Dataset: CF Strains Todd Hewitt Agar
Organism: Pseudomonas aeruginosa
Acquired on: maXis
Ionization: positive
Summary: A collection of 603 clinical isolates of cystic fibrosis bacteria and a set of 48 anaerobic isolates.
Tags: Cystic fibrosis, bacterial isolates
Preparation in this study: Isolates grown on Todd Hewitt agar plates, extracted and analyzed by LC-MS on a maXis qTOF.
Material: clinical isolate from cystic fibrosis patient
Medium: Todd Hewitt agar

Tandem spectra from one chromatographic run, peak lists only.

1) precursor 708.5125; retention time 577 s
107.1073 (9), 123.1154 (7), 164.0108 (8), 173.0869 (9), 302.2154 (8), 307.1846 (7), 317.2162 (7), 323.1638 (8), 340.3435 (8), 378.2149 (10), 389.1980 (9), 429.1719 (8), 439.2126 (14), 440.2884 (8), 459.6772 (7), 478.3134 (9), 480.3198 (8), 495.2655 (46), 537.3052 (8), 537.6924 (8), 539.6210 (8), 550.2292 (10), 551.3307 (83), 552.3334 (40), 553.3349 (9), 563.5092 (16), 607.3885 (100), 608.3938 (43), 609.3894 (18), 660.6727 (8), 663.4523 (100), 664.4604 (52), 665.4597 (14), 668.5240 (12), 687.4793 (10), 705.5268 (8)

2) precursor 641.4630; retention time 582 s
100.1369 (13), 149.0885 (12), 188.1420 (15), 189.1267 (22), 194.7949 (11), 205.0452 (12), 205.1648 (11), 216.1356 (15), 216.1600 (12), 218.0316 (12), 223.0949 (22), 234.1453 (19), 235.1271 (11), 244.1283 (15), 262.1418 (26), 268.8654 (11), 278.1311 (23), 280.1541 (65), 281.1586 (21), 298.1605 (65), 302.2007 (18), 312.3029 (11), 336.2152 (14), 340.1772 (24), 358.1709 (11), 361.2060 (11), 408.2683 (26), 412.2385 (11), 474.2874 (13), 477.3195 (100), 478.3252 (51), 582.4396 (22), 584.3851 (25), 585.4139 (12), 617.3949 (13), 639.4325 (21)

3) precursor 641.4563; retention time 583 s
165.1227 (11), 171.0633 (19), 171.1153 (11), 181.1157 (10), 191.1404 (10), 195.0698 (10), 216.1372 (15), 218.1522 (10), 234.1474 (15), 235.1346 (13), 251.1322 (11), 251.1553 (10), 260.1243 (10), 278.1362 (12), 279.1594 (10), 280.1535 (56), 281.1350 (11), 293.0789 (12), 298.1629 (24), 315.1588 (10), 317.1862 (15), 324.2869 (11), 335.1996 (10), 392.2965 (12), 413.2121 (10), 416.2566 (11), 469.3024 (10), 472.2568 (13), 477.3176 (100), 478.3210 (49), 479.3239 (19), 524.3572 (12), 584.5131 (10), 586.4001 (10), 639.4367 (23), 641.4529 (46)

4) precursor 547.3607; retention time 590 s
77.0952 (9), 109.1018 (9), 123.1184 (9), 149.0302 (12), 149.0957 (11), 157.0834 (74), 158.0860 (13), 159.0812 (12), 178.0970 (9), 189.0141 (9), 191.0233 (11), 232.1341 (12), 239.7402 (9), 258.1010 (10), 272.1054 (8), 299.3432 (9), 301.1393 (51), 302.1745 (11), 305.1980 (9), 320.1508 (9), 345.7705 (8), 363.2453 (8), 365.3094 (11), 391.2849 (13), 412.8765 (10), 413.2650 (100), 413.3371 (9), 414.2664 (29), 415.2650 (11), 433.1798 (8), 456.1375 (9), 473.3910 (9), 501.2284 (9), 530.4470 (9), 544.4849 (9), 545.5133 (9)

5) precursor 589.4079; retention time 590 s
48.0615 (9), 55.9356 (10), 85.0857 (9), 115.0722 (12), 141.1646 (7), 199.1300 (100), 200.1316 (14), 202.1378 (6), 205.0993 (6), 206.1569 (8), 222.1606 (6), 239.1127 (6), 281.1815 (6), 286.1400 (9), 295.1583 (7), 301.1459 (9), 302.1530 (12), 310.3281 (6), 327.3295 (8), 329.2385 (9), 379.2321 (7), 406.2103 (7), 413.2658 (37), 414.2723 (14), 435.2262 (6), 459.3018 (6), 470.3164 (8), 490.3748 (9), 497.2840 (6), 552.3105 (7), 565.3796 (8), 566.4011 (9), 579.9556 (7), 586.4319 (8), 587.4432 (8), 587.5493 (12)

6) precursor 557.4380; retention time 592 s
85.0307 (14), 108.0825 (13), 110.0215 (17), 165.0994 (8), 166.0818 (8), 180.0975 (9), 189.1074 (11), 190.1175 (11), 206.1139 (11), 209.1072 (10), 225.0379 (11), 235.0904 (12), 236.1278 (23), 274.1455 (10), 277.1556 (9), 312.3027 (10), 317.1980 (10), 319.1483 (14), 327.1854 (15), 331.1673 (10), 331.2071 (9), 345.1643 (9), 352.7847 (9), 392.2920 (9), 413.2640 (9), 414.2655 (16), 443.2753 (8), 446.2495 (15), 485.3513 (10), 498.3549 (8), 499.3472 (8), 536.3510 (26), 541.4088 (9), 555.4113 (11), 555.4261 (10), 557.4390 (100)

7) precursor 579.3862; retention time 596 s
142.0966 (12), 166.0945 (10), 176.0659 (10), 213.1162 (10), 214.1099 (11), 245.1070 (11), 271.1157 (11), 282.2802 (14), 315.9775 (10), 338.3433 (13), 353.1729 (12), 354.2647 (10), 357.1554 (10), 395.3413 (12), 397.2211 (12), 401.2846 (12), 411.2014 (12), 412.1936 (10), 418.9329 (13), 421.2636 (13), 446.7054 (11), 465.2477 (20), 467.3200 (12), 468.2765 (19), 503.3887 (12), 522.2143 (12), 545.4542 (11), 549.3192 (10), 563.9807 (10), 564.6116 (13), 576.3699 (15), 576.4081 (12), 577.3680 (49), 577.4243 (12), 577.5255 (11), 579.3866 (100)

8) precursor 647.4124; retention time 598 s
128.0314 (16), 132.1009 (13), 135.0763 (17), 137.0939 (15), 157.0789 (16), 176.0598 (15), 209.1192 (13), 223.0946 (14), 235.1329 (32), 237.1368 (13), 246.8436 (13), 257.1594 (15), 263.1255 (25), 264.1172 (12), 278.7130 (12), 278.8558 (12), 281.1378 (36), 282.1374 (14), 283.1523 (16), 291.1585 (16), 299.1433 (25), 308.8656 (13), 349.2201 (14), 354.7998 (12), 354.9833 (13), 362.1771 (15), 379.2354 (15), 405.3528 (12), 418.2739 (12), 474.3121 (12), 477.3246 (13), 532.8022 (15), 539.3289 (12), 587.3889 (24), 645.4860 (21), 647.4164 (100)

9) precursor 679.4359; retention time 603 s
135.0831 (12), 156.1359 (14), 157.1211 (12), 183.1461 (12), 186.1255 (13), 190.9008 (13), 193.0832 (18), 194.0571 (12), 195.0932 (12), 196.1118 (13), 200.1637 (12), 215.1465 (12), 221.0827 (38), 223.1447 (20), 233.1672 (14), 236.0847 (12), 239.0858 (34), 255.0880 (13), 257.0974 (28), 299.1225 (12), 353.2034 (12), 439.2032 (19), 465.3303 (13), 477.3197 (13), 479.3472 (12), 551.3332 (23), 552.3185 (16), 566.8352 (12), 567.3121 (22), 577.4532 (42), 661.4731 (12), 664.4420 (18), 676.4535 (18), 676.7299 (16), 677.4141 (69), 679.4374 (100)

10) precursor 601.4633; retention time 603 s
159.0056 (8), 162.0507 (11), 179.1408 (9), 189.0743 (9), 197.0121 (10), 201.1634 (9), 205.1671 (9), 210.8728 (12), 215.1698 (13), 223.0855 (8), 225.1658 (9), 235.1266 (9), 238.0835 (10), 266.1401 (11), 307.1836 (12), 308.8129 (8), 319.3467 (9), 347.1536 (15), 368.2782 (15), 395.4120 (8), 401.3041 (9), 422.2593 (11), 423.2607 (9), 434.3050 (13), 435.3247 (8), 441.3222 (8), 465.0489 (9), 498.2809 (10), 530.9312 (9), 557.3872 (13), 574.3570 (9), 581.5496 (8), 599.3449 (9), 599.4554 (8), 599.6154 (9), 601.4661 (100)

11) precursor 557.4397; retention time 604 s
104.9844 (5), 107.9669 (5), 150.0269 (4), 151.8538 (4), 167.9960 (4), 170.0792 (4), 184.8859 (6), 185.0968 (5), 212.1975 (4), 212.9888 (3), 215.1616 (5), 244.8429 (4), 254.1402 (5), 260.1647 (4), 282.2526 (4), 284.8134 (4), 295.1550 (5), 311.2885 (4), 342.3082 (5), 357.1259 (4), 358.2237 (5), 389.2115 (4), 450.2509 (4), 457.2790 (5), 462.9861 (4), 487.1403 (4), 512.3765 (4), 543.4140 (4), 550.5088 (3), 550.9706 (6), 554.2606 (4), 554.8466 (7), 555.3691 (6), 555.4340 (6), 555.5297 (4), 557.4374 (100)

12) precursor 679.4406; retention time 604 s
65.9297 (12), 111.0457 (13), 163.0320 (12), 171.0647 (13), 193.0874 (20), 211.1031 (15), 219.0593 (13), 237.1464 (12), 240.0916 (23), 255.0855 (16), 255.1522 (11), 266.1505 (12), 271.1914 (12), 285.8107 (11), 329.1665 (11), 335.2433 (13), 342.0692 (12), 381.2743 (15), 486.5569 (13), 508.6170 (11), 540.4106 (11), 551.0033 (11), 565.2994 (12), 568.3112 (11), 570.9808 (11), 577.4571 (25), 608.4119 (22), 619.4268 (23), 628.0508 (15), 632.9827 (13), 663.4345 (14), 675.4600 (13), 676.4577 (15), 676.5196 (11), 677.4154 (47), 679.4402 (100)

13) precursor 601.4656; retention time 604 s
153.0541 (12), 158.9730 (11), 167.0723 (13), 177.1115 (10), 183.2272 (10), 184.8832 (12), 203.0858 (11), 208.9148 (12), 223.1365 (11), 234.1862 (10), 245.8206 (10), 261.1626 (15), 272.0989 (11), 276.1573 (12), 285.8107 (13), 302.1427 (13), 322.1674 (10), 323.1710 (11), 331.1061 (11), 371.2226 (10), 380.2665 (10), 382.2034 (11), 421.2542 (16), 435.2927 (10), 436.3136 (14), 438.1967 (11), 499.2322 (10), 502.3062 (12), 517.6097 (10), 542.3857 (13), 563.6039 (11), 565.3373 (10), 597.8921 (11), 598.4658 (11), 599.5021 (11), 601.4626 (100)

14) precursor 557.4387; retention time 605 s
91.0527 (6), 123.0865 (7), 125.0195 (6), 133.0829 (5), 175.0300 (5), 184.8883 (6), 203.1195 (4), 219.0482 (5), 230.1451 (4), 231.0960 (6), 239.0909 (5), 239.1616 (5), 251.9830 (5), 263.1360 (5), 266.1274 (5), 311.2916 (6), 327.2032 (6), 373.1550 (4), 391.8155 (6), 400.3533 (6), 401.3045 (6), 403.2303 (5), 419.3765 (4), 443.2625 (5), 450.9929 (6), 457.2901 (8), 513.3617 (10), 514.3576 (4), 516.3794 (4), 521.2834 (6), 540.1511 (5), 550.5079 (5), 554.4142 (5), 554.8730 (5), 555.3806 (6), 557.4380 (100)

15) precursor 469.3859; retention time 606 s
61.0378 (4), 97.0810 (3), 106.0543 (4), 107.0824 (3), 123.0777 (2), 157.8198 (2), 171.1254 (3), 173.0892 (3), 189.0171 (3), 191.1330 (2), 227.1991 (4), 254.2507 (2), 277.1323 (3), 282.7734 (3), 286.2574 (2), 289.0863 (3), 289.7864 (3), 299.1674 (2), 341.1501 (3), 355.0771 (2), 359.7411 (2), 371.1646 (3), 391.6620 (3), 408.3321 (2), 419.6778 (4), 421.3492 (2), 427.3034 (3), 435.0473 (3), 451.3983 (2), 465.7656 (2), 466.5511 (2), 466.7486 (2), 467.3563 (3), 469.3847 (100)

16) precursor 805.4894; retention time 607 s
117.0874 (10), 118.1092 (10), 131.0310 (19), 149.0585 (12), 163.1065 (10), 175.1325 (9), 189.0662 (9), 193.1140 (11), 220.1085 (9), 233.1671 (11), 237.1122 (9), 295.1544 (9), 338.2370 (9), 415.1726 (100), 416.1771 (36), 430.2133 (9), 471.2388 (75), 472.2424 (22), 473.2492 (13), 487.3937 (10), 527.3015 (82), 527.3923 (10), 528.3031 (29), 529.2941 (26), 563.2280 (33), 563.3130 (11), 564.2436 (10), 565.2360 (9), 581.2435 (23), 582.2531 (10), 619.2859 (29), 675.3408 (12), 730.1846 (10), 731.4319 (17), 732.4204 (22), 742.4728 (11)

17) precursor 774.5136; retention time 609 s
117.0897 (7), 118.0878 (6), 175.1321 (11), 195.1363 (7), 221.1305 (6), 226.8758 (5), 237.1004 (7), 251.1266 (6), 262.1891 (7), 277.0994 (5), 286.8062 (6), 288.1511 (8), 297.1642 (6), 306.1650 (12), 319.1200 (6), 332.1504 (13), 334.1663 (14), 388.2000 (6), 389.2472 (6), 426.8354 (6), 482.3067 (12), 501.3040 (6), 602.3802 (6), 603.3875 (8), 636.4882 (9), 662.0728 (6), 663.4034 (7), 714.2973 (6), 714.4904 (8), 715.4904 (6), 718.4719 (6), 755.6680 (5), 771.0040 (6), 771.5447 (5), 772.4912 (10), 774.5144 (100)

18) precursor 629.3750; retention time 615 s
85.1043 (10), 92.1108 (10), 182.1984 (12), 222.1463 (13), 225.1370 (9), 232.1316 (11), 237.9926 (9), 242.2838 (11), 270.9693 (11), 278.1866 (9), 284.8005 (13), 284.8307 (10), 302.2227 (11), 320.1195 (13), 330.1091 (11), 332.1566 (11), 342.1434 (10), 346.7923 (10), 399.2258 (10), 409.7649 (13), 417.2556 (13), 432.2343 (19), 459.3199 (11), 500.3709 (10), 502.2359 (11), 519.3715 (11), 543.3085 (10), 545.3957 (9), 555.0951 (12), 591.3732 (9), 599.4498 (10), 616.3939 (12), 627.2303 (10), 627.3647 (9), 627.5322 (10), 629.3731 (100)

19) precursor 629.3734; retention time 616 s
85.9922 (12), 125.0952 (15), 149.0933 (12), 150.0659 (13), 158.9609 (14), 176.0733 (11), 184.9778 (12), 195.1391 (11), 224.0967 (10), 232.8980 (13), 239.0544 (11), 255.2220 (13), 258.1682 (11), 261.1858 (11), 277.1426 (11), 282.2759 (13), 284.8081 (12), 290.0102 (12), 359.9641 (16), 388.2472 (10), 417.2709 (12), 432.2322 (16), 432.2990 (14), 437.8887 (13), 444.2975 (11), 446.7140 (11), 473.4214 (12), 505.3359 (12), 516.3609 (12), 521.3022 (10), 597.0368 (11), 622.3394 (10), 626.5686 (13), 626.9302 (10), 627.4182 (16), 629.3700 (100)

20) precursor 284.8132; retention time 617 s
66.9310 (14), 95.0800 (14), 96.9206 (19), 120.8867 (20), 126.8288 (11), 146.0580 (19), 146.1058 (13), 174.0546 (45), 175.0624 (84), 176.0648 (26), 186.0552 (100), 187.0538 (27), 187.1118 (11), 188.0708 (38), 189.0834 (21), 192.0688 (12), 200.0573 (17), 200.1135 (17), 201.0777 (28), 202.0869 (24), 203.0886 (15), 216.0898 (16), 220.0647 (11), 222.0984 (11), 230.1786 (16), 237.9123 (11), 241.1367 (18), 241.9276 (13), 243.1222 (15), 251.8761 (16), 258.0787 (13), 258.9769 (17), 268.1585 (17), 282.9310 (19)

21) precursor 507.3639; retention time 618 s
119.0534 (12), 149.0182 (12), 149.1322 (14), 172.0632 (13), 178.1635 (13), 178.9843 (11), 184.8903 (17), 185.8847 (10), 188.9191 (8), 211.0610 (11), 236.0915 (13), 239.9713 (13), 255.3078 (10), 273.1625 (11), 284.2937 (8), 288.1952 (8), 301.2105 (9), 322.0318 (8), 333.9301 (12), 372.1693 (9), 393.1671 (11), 393.2193 (17), 395.2311 (10), 443.2968 (10), 459.2799 (9), 465.3161 (9), 467.3425 (11), 489.2927 (13), 504.3044 (8), 504.3981 (8), 504.4606 (11), 505.2781 (10), 505.3431 (17), 505.4077 (12), 505.4836 (10), 507.3660 (100)

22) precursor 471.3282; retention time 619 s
140.0665 (11), 149.1277 (11), 154.0817 (15), 158.0927 (14), 160.1145 (12), 172.0035 (15), 177.0749 (16), 177.9436 (11), 184.8917 (18), 185.1621 (14), 188.1224 (13), 198.9599 (12), 206.1117 (13), 227.8146 (15), 243.8460 (18), 245.9397 (13), 250.1037 (25), 259.7203 (14), 261.8648 (14), 269.8253 (13), 270.2140 (13), 284.8073 (13), 288.2314 (58), 289.2363 (11), 297.1844 (12), 312.7922 (15), 316.2284 (22), 344.2242 (12), 362.2317 (75), 362.2769 (32), 363.2235 (12), 424.2776 (12), 429.3004 (13), 469.3861 (36), 469.4182 (15), 471.3259 (100)

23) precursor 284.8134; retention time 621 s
53.0291 (8), 57.9259 (8), 82.0925 (6), 92.0611 (8), 93.0613 (9), 116.9200 (7), 119.0707 (6), 129.0569 (7), 129.9803 (7), 130.0687 (7), 146.0602 (22), 146.0952 (12), 147.0621 (13), 148.0152 (6), 156.0768 (6), 159.0713 (13), 160.0380 (7), 162.0454 (7), 168.0786 (8), 174.0552 (13), 175.0613 (100), 176.0685 (6), 177.0375 (7), 186.0540 (79), 187.0581 (16), 188.0698 (36), 189.0798 (15), 197.0741 (8), 200.0707 (10), 200.1108 (7), 201.0738 (15), 202.0885 (13), 244.1281 (7), 250.1314 (6), 268.3052 (5), 276.7589 (7)

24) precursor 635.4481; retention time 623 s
87.0553 (16), 161.0125 (14), 180.9683 (13), 186.1230 (16), 213.0814 (20), 221.1363 (13), 223.9953 (12), 233.1668 (15), 235.1360 (12), 242.9550 (13), 275.0085 (12), 325.2106 (13), 354.3321 (19), 362.2681 (17), 363.1710 (36), 364.1738 (24), 372.3568 (13), 419.2340 (13), 420.2239 (12), 454.3853 (14), 464.2825 (17), 471.1959 (14), 475.3487 (12), 505.3148 (12), 505.3801 (15), 512.1329 (14), 521.3041 (72), 522.3031 (17), 523.3184 (30), 564.3870 (15), 576.0074 (12), 588.2863 (12), 632.4416 (22), 633.4258 (57), 633.8998 (20), 635.4470 (100)

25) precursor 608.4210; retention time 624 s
107.9627 (27), 116.8618 (29), 139.1335 (34), 148.9233 (26), 177.0108 (29), 184.8864 (27), 195.0695 (26), 221.0417 (36), 225.0738 (44), 226.0777 (54), 257.0671 (30), 279.1913 (28), 281.1379 (29), 281.2979 (26), 283.2709 (25), 285.0092 (27), 299.0602 (30), 309.3201 (38), 342.8745 (27), 353.7972 (24), 355.0636 (43), 363.1671 (24), 369.3286 (24), 389.2634 (25), 406.3782 (27), 419.2289 (25), 435.2756 (28), 471.3340 (24), 495.2898 (100), 496.2921 (46), 510.4832 (25), 553.6798 (25), 605.3990 (80), 605.4422 (34), 606.4030 (55), 608.4225 (90)

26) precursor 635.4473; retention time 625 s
135.0049 (11), 158.1248 (14), 165.0919 (10), 176.0643 (9), 206.8940 (9), 234.2165 (11), 235.1667 (13), 251.1635 (12), 291.0640 (10), 296.9027 (11), 307.1530 (10), 323.1885 (11), 328.3157 (12), 337.2914 (11), 339.9692 (14), 362.9309 (12), 363.2074 (10), 370.1432 (10), 372.3494 (10), 393.1892 (13), 409.1743 (26), 465.3459 (10), 497.2942 (12), 505.3225 (11), 511.3419 (11), 521.2759 (12), 521.3128 (17), 524.3361 (10), 567.4472 (11), 605.2349 (12), 610.3908 (12), 632.4067 (19), 632.4585 (26), 633.4323 (55), 633.5203 (17), 635.4490 (100)

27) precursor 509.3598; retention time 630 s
106.9650 (14), 133.0804 (9), 164.0000 (12), 175.0428 (12), 175.1481 (12), 184.8893 (12), 185.8949 (10), 188.0614 (9), 189.1644 (9), 208.9486 (12), 210.0535 (12), 216.9257 (10), 247.7936 (11), 269.2428 (11), 280.2280 (9), 283.1742 (10), 297.7485 (11), 312.3090 (9), 317.0485 (9), 327.3069 (10), 343.1388 (10), 377.2051 (9), 383.3495 (9), 397.2274 (26), 398.2432 (10), 399.3006 (10), 436.1543 (9), 450.2831 (9), 464.3458 (9), 466.3527 (9), 466.4300 (13), 467.3363 (15), 467.3707 (11), 490.3249 (11), 507.3395 (12), 509.3590 (100)

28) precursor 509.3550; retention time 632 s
87.0773 (11), 144.0174 (7), 167.9901 (12), 176.0673 (20), 177.0922 (7), 184.9094 (9), 197.1205 (12), 200.8530 (8), 222.8031 (8), 234.0118 (9), 241.1326 (8), 268.1769 (11), 272.3273 (7), 283.2594 (10), 285.1309 (9), 287.1722 (19), 318.0791 (7), 318.7957 (8), 325.9987 (13), 330.8226 (7), 335.0047 (9), 339.2534 (7), 370.3405 (8), 372.1714 (10), 387.1691 (11), 398.2421 (12), 407.1989 (8), 420.6954 (11), 447.3598 (9), 465.1895 (10), 470.3533 (9), 506.4158 (8), 506.4516 (7), 507.3276 (12), 507.3960 (8), 509.3598 (100)

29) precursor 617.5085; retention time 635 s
124.0830 (31), 146.0117 (26), 176.0517 (32), 177.0925 (33), 220.1732 (40), 226.9651 (34), 257.0634 (30), 286.1426 (33), 307.9923 (27), 309.2112 (28), 327.0877 (30), 334.1906 (30), 447.2721 (30), 476.3008 (27), 482.3767 (29), 499.9016 (34), 502.3045 (32), 502.3403 (30), 507.2891 (75), 508.0014 (33), 528.3871 (37), 529.9649 (28), 538.4513 (30), 549.3090 (30), 560.4337 (33), 560.5293 (26), 578.3657 (30), 597.4626 (34), 612.0356 (28), 614.3665 (28), 614.4386 (100), 615.4345 (49), 615.4754 (62), 615.5773 (74), 615.6359 (30), 617.5032 (59)

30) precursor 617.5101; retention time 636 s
117.0874 (55), 119.0812 (46), 125.0216 (42), 144.9161 (54), 190.9048 (54), 239.0877 (38), 263.2326 (42), 267.0912 (43), 291.8134 (49), 292.0919 (40), 292.1837 (51), 297.1488 (38), 307.8914 (56), 313.2646 (54), 352.8141 (50), 361.2317 (54), 419.3395 (37), 434.2553 (39), 440.9632 (54), 447.3523 (42), 475.3904 (45), 500.3599 (42), 505.3304 (56), 511.9164 (52), 530.3131 (47), 538.4517 (37), 560.5455 (59), 572.5529 (37), 573.3471 (38), 575.3724 (49), 614.4421 (69), 615.4360 (66), 615.4884 (49), 615.5820 (100), 615.6644 (46), 617.5068 (64)

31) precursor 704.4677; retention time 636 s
115.0762 (17), 157.1037 (19), 177.1221 (35), 203.1464 (14), 206.1345 (17), 212.9506 (16), 233.1740 (17), 235.1540 (22), 264.1759 (17), 273.1881 (14), 287.1862 (15), 291.2126 (19), 301.2053 (15), 301.8932 (16), 331.2509 (14), 334.1436 (14), 400.1422 (14), 423.3426 (14), 435.3082 (17), 435.9182 (16), 487.3167 (16), 488.3245 (16), 493.4469 (14), 563.5122 (22), 589.4838 (20), 589.6605 (15), 592.5024 (19), 623.5587 (15), 700.9489 (20), 701.1489 (18), 701.3173 (14), 701.3542 (14), 701.5050 (85), 702.5089 (100), 702.6845 (15), 704.4647 (54)

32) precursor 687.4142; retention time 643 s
87.0461 (5), 101.0960 (5), 139.0727 (6), 142.9322 (6), 144.9332 (5), 186.1260 (7), 200.9130 (5), 217.1197 (5), 267.0951 (7), 270.2526 (5), 288.1073 (5), 298.9719 (5), 305.1946 (5), 308.8137 (5), 323.2172 (6), 460.2738 (6), 510.2682 (5), 525.3588 (5), 530.8180 (6), 556.9784 (5), 575.5024 (6), 615.5095 (7), 616.4815 (6), 617.5114 (13), 618.5212 (13), 619.5132 (9), 620.3474 (5), 620.5356 (5), 624.4081 (5), 649.4482 (5), 661.6793 (5), 683.1802 (5), 684.4330 (5), 685.4411 (22), 685.6557 (5), 687.4160 (100)

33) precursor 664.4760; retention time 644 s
130.1616 (15), 135.0096 (16), 135.1181 (16), 175.1250 (13), 184.0974 (13), 191.1442 (15), 209.0930 (14), 211.0610 (16), 214.1189 (13), 229.1543 (13), 234.1405 (13), 289.1036 (15), 290.1964 (13), 325.1213 (16), 349.2578 (14), 362.2042 (14), 365.3436 (13), 376.2031 (16), 409.9371 (14), 410.1665 (17), 436.2637 (15), 440.2283 (22), 441.2188 (13), 466.3714 (15), 550.3632 (19), 551.3237 (14), 552.3527 (17), 553.3579 (16), 555.3516 (13), 608.4013 (17), 623.4657 (13), 645.6390 (14), 661.3623 (13), 661.4665 (38), 662.4897 (34), 664.4752 (100)

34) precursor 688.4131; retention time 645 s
90.8952 (26), 115.0761 (33), 129.0725 (30), 133.0850 (31), 161.0828 (23), 174.1523 (27), 200.1129 (34), 223.1417 (37), 296.1810 (46), 304.1942 (31), 313.2653 (23), 314.1972 (31), 339.2861 (24), 391.2640 (25), 419.2780 (27), 426.3169 (24), 434.2342 (35), 451.3594 (23), 459.3301 (23), 475.2859 (31), 481.2376 (27), 489.3832 (23), 493.1285 (24), 551.5017 (51), 574.3351 (28), 617.5087 (71), 618.5021 (51), 619.5039 (27), 625.4706 (22), 641.5015 (31), 665.7333 (27), 685.4250 (100), 686.3147 (27), 686.4269 (72), 686.8148 (31), 688.4112 (94)

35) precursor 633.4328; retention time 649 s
99.0755 (7), 157.0694 (10), 158.9635 (7), 177.0694 (8), 184.1030 (8), 184.9726 (6), 193.1174 (9), 203.0661 (7), 224.0583 (6), 226.9642 (11), 233.9552 (9), 269.1852 (7), 271.0574 (6), 272.9722 (7), 284.8539 (8), 287.2444 (10), 355.0779 (6), 381.2173 (7), 392.2966 (10), 409.1838 (13), 415.2069 (7), 417.2592 (8), 447.2739 (9), 466.2645 (6), 473.3267 (7), 490.3974 (7), 504.4743 (9), 521.3120 (12), 523.3102 (7), 529.3401 (7), 568.9785 (9), 629.5845 (9), 630.4749 (10), 631.4019 (20), 631.5410 (9), 633.4322 (100)

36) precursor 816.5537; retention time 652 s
87.0457 (11), 145.0856 (10), 157.0808 (8), 202.8751 (9), 203.1243 (11), 222.9780 (8), 225.8757 (9), 229.1375 (20), 240.1547 (9), 243.1709 (8), 265.0989 (9), 278.1282 (9), 283.1221 (9), 284.1144 (8), 296.9252 (9), 320.1460 (18), 363.1676 (16), 391.2839 (9), 395.2962 (9), 436.2281 (8), 441.2123 (8), 560.5091 (9), 573.2363 (8), 591.4978 (8), 592.4844 (12), 617.5219 (11), 631.4547 (11), 719.4727 (8), 734.0011 (9), 738.5484 (8), 795.7916 (8), 814.3065 (9), 814.5342 (58), 814.6253 (8), 815.0386 (29), 816.5535 (100)

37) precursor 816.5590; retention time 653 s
80.9472 (9), 130.8313 (11), 161.8131 (11), 197.1183 (9), 203.1393 (9), 226.9475 (9), 258.1710 (13), 275.1469 (10), 278.2520 (11), 283.1179 (9), 293.1737 (9), 316.1525 (10), 320.1424 (10), 324.1160 (11), 344.1640 (10), 344.9943 (11), 360.2163 (10), 362.1961 (9), 379.2046 (10), 382.0786 (9), 591.4957 (9), 592.5078 (9), 617.6115 (10), 618.5091 (9), 627.9054 (9), 687.0610 (12), 708.4590 (12), 727.5017 (10), 748.4819 (9), 754.5193 (11), 756.3889 (10), 807.7903 (10), 814.5386 (52), 814.6015 (17), 815.0341 (25), 816.5587 (100)

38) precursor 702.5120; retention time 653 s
90.9769 (17), 101.0939 (15), 115.0739 (16), 117.0896 (15), 137.1056 (17), 152.0668 (15), 153.8049 (20), 157.0964 (16), 175.0379 (16), 184.8802 (16), 200.1217 (14), 228.1139 (15), 233.0828 (15), 284.1960 (15), 319.2404 (15), 334.1440 (16), 341.1905 (19), 362.9267 (21), 380.2466 (20), 380.2970 (17), 389.2551 (16), 394.2551 (15), 488.3206 (15), 550.4147 (17), 573.4576 (15), 589.3234 (44), 589.3841 (17), 633.6171 (17), 635.4588 (17), 636.4493 (16), 645.3697 (26), 646.4416 (18), 698.4500 (29), 698.9549 (15), 700.4740 (23), 702.5041 (100)

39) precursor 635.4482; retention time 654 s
86.1193 (6), 99.0812 (5), 101.0599 (6), 134.0133 (5), 135.0024 (5), 150.0218 (4), 160.9771 (5), 175.1273 (5), 195.9367 (6), 206.8708 (5), 310.3102 (5), 313.1772 (6), 321.1364 (6), 330.0863 (5), 337.9594 (5), 373.1588 (4), 387.8472 (5), 392.2720 (5), 430.8364 (6), 439.9330 (4), 465.2480 (10), 479.3085 (6), 521.3082 (10), 522.2869 (4), 522.3275 (5), 523.3205 (19), 524.3155 (7), 525.3332 (6), 549.3191 (5), 551.2264 (4), 584.4109 (5), 616.9348 (4), 632.4062 (4), 633.3403 (5), 633.4314 (60), 635.4490 (100)

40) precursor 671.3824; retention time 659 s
117.0897 (6), 132.1010 (7), 135.0072 (7), 156.9844 (8), 171.0995 (7), 175.0302 (7), 176.0641 (7), 193.0462 (7), 212.0874 (7), 221.1512 (7), 228.9466 (7), 248.1198 (8), 260.1618 (6), 268.8425 (8), 273.2017 (11), 298.9924 (6), 311.2673 (10), 312.2993 (7), 335.9782 (6), 341.1173 (10), 348.8305 (6), 355.0866 (9), 384.9247 (9), 396.9243 (8), 413.8666 (6), 419.2425 (6), 431.1010 (7), 473.2827 (7), 506.3417 (6), 513.5153 (6), 561.3028 (7), 629.0522 (8), 669.2739 (7), 669.3202 (7), 669.4244 (11), 671.3835 (100)
